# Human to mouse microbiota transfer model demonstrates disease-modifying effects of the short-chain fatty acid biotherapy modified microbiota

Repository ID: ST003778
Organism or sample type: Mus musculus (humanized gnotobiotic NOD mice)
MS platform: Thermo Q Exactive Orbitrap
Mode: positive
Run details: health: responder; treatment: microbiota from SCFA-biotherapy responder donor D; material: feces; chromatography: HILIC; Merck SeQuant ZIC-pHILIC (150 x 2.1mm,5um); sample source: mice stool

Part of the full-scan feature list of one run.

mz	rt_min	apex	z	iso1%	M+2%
197.0985	16.34	1.6e6	2	25	-
285.1569	16.34	1.4e6	-	-	-
302.0279	16.36	1.7e6	-	-	-
402.2024	16.36	1.1e6	-	-	-
384.2328	16.39	5.1e6	1	16	-
264.0720	16.39	3.0e6	1	7	-
327.1066	16.41	2.9e6	1	16	-
262.1402	16.44	2.4e6	-	-	-
282.1935	16.44	1.7e6	-	-	-
205.9856	16.44	1.6e6	-	-	-
317.1464	16.45	3.5e6	1	24	-
267.1345	16.45	2.0e6	1	21	-
421.2450	16.45	1.8e6	1	22	-
367.0543	16.47	1.5e6	-	-	-
378.1873	16.48	3.6e6	-	-	-
416.2156	16.48	1.3e6	-	-	-
262.0498	16.48	1.2e6	-	-	-
491.3004	16.50	3.0e6	-	-	-
404.2148	16.50	2.4e6	1	26	-
302.1547	16.50	1.6e6	-	-	-
329.0982	16.51	4.2e6	1	17	-
278.0877	16.51	2.1e6	-	-	-
377.1539	16.51	1.6e6	-	-	-
277.1515	16.51	1.3e6	-	-	-
185.0564	16.53	1.7e6	-	-	-
531.2682	16.54	2.1e6	-	-	-
253.1188	16.54	1.5e6	-	-	-
326.1716	16.56	2.3e6	-	-	-
335.1011	16.56	1.3e6	-	-	-
292.1031	16.58	1.7e6	1	21	-
330.0592	16.59	1.2e6	-	-	-
160.9018	16.61	5.9e6	-	-	-
96.9279	16.61	2.1e6	-	-	-
276.1546	16.61	1.5e6	-	-	-
272.1363	16.61	1.4e6	-	-	-
232.8423	16.64	1.8e6	-	-	-
174.1130	16.64	1.2e6	-	-	-
393.2142	16.65	3.4e6	-	-	-
246.1091	16.65	1.8e6	-	-	-
276.8321	16.65	1.4e6	-	-	-
194.8776	16.67	1.3e6	-	-	-
314.7879	16.68	1.2e6	-	-	-
178.8739	16.70	4.9e6	-	-	-
307.2496	16.73	2.1e6	-	-	-
367.2058	16.74	2.1e6	1	25	-
344.1813	16.74	1.2e6	-	-	-
304.1614	16.76	1.1e6	-	-	-
543.1335	16.77	1.2e6	-	-	-
310.1766	16.79	2.7e6	1	17	-
337.1725	16.82	2.5e6	-	-	-
132.1022	16.83	1.5e6	-	-	-
257.0904	16.85	1.3e6	-	-	-
216.8684	16.85	1.1e6	-	-	-
364.1008	16.89	2.2e6	-	-	-
372.1924	16.89	1.8e6	-	-	-
232.1410	16.91	2.1e6	-	-	-
258.1452	16.91	1.9e6	-	-	-
522.2034	16.91	1.9e6	-	-	-
191.1395	16.91	1.8e6	-	-	-
285.0964	16.93	1.2e6	-	-	-
289.0671	16.94	1.4e6	-	-	-
437.2401	16.96	2.8e6	1	25	-
453.2080	16.96	1.2e6	-	-	-
302.1714	16.97	3.9e6	-	-	-
389.1915	16.97	1.4e6	-	-	-
449.2401	16.99	3.9e6	1	31	-
584.1592	16.99	3.2e6	-	-	-
249.1450	17.00	4.4e6	-	-	-
309.0869	17.00	1.2e6	-	-	-
329.2071	17.00	1.1e6	-	-	-
227.1142	17.03	1.5e6	-	-	-
265.1299	17.05	5.4e6	-	-	-
319.2005	17.05	2.6e6	-	-	-
233.1503	17.05	1.5e6	-	-	-
495.0298	17.05	1.5e6	-	-	-
94.9297	17.06	6.2e6	-	-	-
379.1000	17.06	2.9e6	-	-	-
319.1926	17.06	2.1e6	-	-	-
218.1252	17.06	1.9e6	-	-	-
717.4677	17.06	1.8e6	-	-	-
255.1707	17.08	5.1e6	1	19	-
327.1475	17.08	2.7e6	-	-	-
287.1427	17.08	1.8e6	-	-	-
273.1572	17.08	1.5e6	-	-	-
323.1566	17.08	1.5e6	-	-	-
563.2305	17.08	1.2e6	-	-	-
345.1621	17.08	1.2e6	-	-	-
186.6183	17.09	4.1e6	-	-	-
319.1311	17.09	2.6e6	-	-	-
372.2289	17.09	1.9e6	-	-	-
350.1435	17.11	2.4e6	-	-	-
544.3102	17.11	1.8e6	-	-	-
279.1556	17.12	2.4e6	-	-	-
363.1515	17.12	1.8e6	-	-	-
675.2706	17.14	2.5e6	-	-	-
272.6586	17.14	2.0e6	-	-	-
362.1687	17.14	1.8e6	-	-	-
713.2266	17.14	1.4e6	-	-	-
452.2249	17.15	3.8e6	-	-	-
293.1713	17.15	3.2e6	1	14	-
319.0980	17.17	2.0e6	-	-	-
319.2122	17.17	1.5e6	-	-	-
402.1632	17.17	1.1e6	-	-	-
369.1779	17.18	1.4e6	-	-	-
327.1227	17.24	1.2e6	-	-	-
222.1089	17.26	3.3e6	-	-	-
335.1569	17.26	2.9e6	-	-	-
387.1624	17.29	2.1e6	-	-	-
391.1831	17.29	2.0e6	-	-	-
209.1395	17.29	1.5e6	2	35	-
352.1146	17.31	1.6e6	-	-	-
344.1566	17.32	4.3e6	-	-	-
258.0977	17.32	1.6e6	-	-	-
453.2072	17.32	1.3e6	-	-	-
204.0509	17.34	2.9e6	-	-	-
224.9801	17.34	1.3e6	-	-	-
365.1673	17.35	2.1e6	1	33	-
278.0876	17.35	1.2e6	-	-	-
277.1758	17.38	2.3e6	1	14	-
228.0508	17.38	1.3e6	-	-	-
160.0761	17.38	1.3e6	-	-	-
425.2138	17.38	1.1e6	-	-	-
162.0765	17.40	5.8e6	-	-	-
347.1228	17.40	1.6e6	-	-	-
206.1219	17.40	1.3e6	-	-	-
357.1656	17.43	6.3e6	1	24	-
160.0972	17.43	5.6e6	-	-	-
422.1707	17.44	5.3e6	-	-	-
400.2077	17.44	4.2e6	1	27	-
198.1131	17.44	1.6e6	-	-	-
386.1913	17.47	2.0e6	-	-	-
463.2036	17.47	1.5e6	-	-	-
330.0937	17.49	5.0e6	1	15	-
423.1740	17.49	1.2e6	-	-	-
383.1238	17.54	2.7e6	1	16	-
178.1078	17.55	2.8e6	-	-	-
299.1723	17.55	2.1e6	-	-	-
200.0560	17.55	1.4e6	-	-	-
173.1653	17.60	1.8e6	-	-	-
277.1038	17.62	1.8e6	-	-	-
404.2150	17.63	3.1e6	-	-	-
267.1570	17.63	2.9e6	-	-	-
390.1999	17.65	2.0e6	-	-	-
199.1142	17.65	1.6e6	2	18	-
291.1554	17.66	4.6e6	1	13	-
359.2178	17.66	1.3e6	1	26	-
430.2193	17.69	1.3e6	-	-	-
205.1189	17.72	2.8e6	-	-	-
335.1573	17.72	2.8e6	-	-	-
181.1340	17.74	1.8e6	-	-	-
320.1817	17.75	1.2e6	-	-	-
391.1827	17.83	2.4e6	-	-	-
260.0537	17.86	1.5e6	-	-	-
228.6143	17.88	2.5e6	-	-	-
262.1405	17.90	1.1e6	-	-	-
307.1618	17.91	4.2e6	-	-	-
138.1029	17.91	3.5e6	-	-	-
303.6846	17.91	1.1e6	-	-	-
237.1603	17.93	3.2e6	-	-	-
416.2026	17.93	2.3e6	1	34	-
388.1093	17.94	2.4e6	-	-	-
379.1831	17.94	1.3e6	-	-	-
233.1253	17.94	1.1e6	-	-	-
249.1449	17.96	1.6e6	-	-	-
304.1628	17.97	1.2e6	-	-	-
295.2018	17.99	1.6e6	-	-	-
148.1571	18.00	3.7e6	-	-	-
148.1497	18.00	3.7e6	-	-	-
148.1136	18.02	6.3e6	-	-	-
290.1464	18.02	3.3e6	-	-	-
200.1288	18.02	1.4e6	-	-	-
295.1503	18.02	1.2e6	-	-	-
254.1502	18.04	3.5e6	1	18	-
264.0717	18.04	2.7e6	-	-	-
102.1279	18.04	1.1e6	-	-	-
148.1108	18.05	4.7e6	-	-	-
351.1764	18.05	3.5e6	1	18	-
148.0848	18.05	1.8e6	-	-	-
207.1498	18.05	1.4e6	-	-	-
148.1839	18.05	1.3e6	-	-	-
147.1130	18.07	2.7e6	-	-	-
149.1309	18.08	4.3e6	-	-	-
348.1924	18.08	2.9e6	-	-	-
302.1350	18.08	1.3e6	-	-	-
190.1078	18.11	1.5e6	-	-	-
294.1815	18.13	5.8e6	-	-	-
148.1432	18.13	4.1e6	-	-	-
470.3708	18.13	2.7e6	-	-	-
325.1802	18.14	3.7e6	-	-	-
214.0914	18.14	2.0e6	-	-	-
148.1528	18.16	6.2e6	-	-	-
263.1606	18.16	5.0e6	-	-	-
481.2145	18.16	3.3e6	-	-	-
148.1174	18.16	3.0e6	-	-	-
164.0921	18.16	2.0e6	-	-	-
376.1834	18.16	1.6e6	-	-	-
224.1133	18.18	3.0e6	-	-	-
220.1549	18.21	4.8e6	1	14	-
148.0893	18.21	1.3e6	-	-	-
148.1569	18.22	2.7e6	-	-	-
